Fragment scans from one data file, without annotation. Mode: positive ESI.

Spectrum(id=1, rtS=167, mz=[627.5000], intensity=[1.000])

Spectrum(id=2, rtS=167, mz=[649.5000], intensity=[1.000])

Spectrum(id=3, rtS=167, mz=[623.5000], intensity=[1.000])

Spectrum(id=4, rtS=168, mz=[570.6000], intensity=[1.000])

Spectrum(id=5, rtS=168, mz=[603.5000], intensity=[1.000])

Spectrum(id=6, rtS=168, mz=[575.5000], intensity=[1.000])

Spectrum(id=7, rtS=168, mz=[346.3000], intensity=[1.000])

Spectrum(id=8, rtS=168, mz=[184.1000], intensity=[1.000])

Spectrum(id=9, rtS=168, mz=[184.1000], intensity=[1.000])

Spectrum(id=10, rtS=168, mz=[184.1000], intensity=[1.000])

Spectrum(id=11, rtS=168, mz=[184.1000], intensity=[1.000])

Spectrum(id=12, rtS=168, mz=[184.1000], intensity=[1.000])

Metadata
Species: Mus musculus
Mass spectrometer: Agilent 6460 QQQ
Study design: Mouse liver metabolites were mixed with condensates of the MED1 low-complexity domain and phage lambda RNA. Input, aqueous and condensate phases were compared to quantify phospholipid enrichment using isotope-labelled standards. Subsets varied the timing of metabolite addition and the heat step.
Sample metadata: metabolite timing: added before incubation; material: liver metabolite extract with MED1 condensates; fraction: condensate; extract: no heat step; method: standard dilution 1 in 300; treatment: MED1 low-complexity domain with 150 nM RNA
Data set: Biomolecular condensates create phospholipid-enriched microenvironments (Part 6)
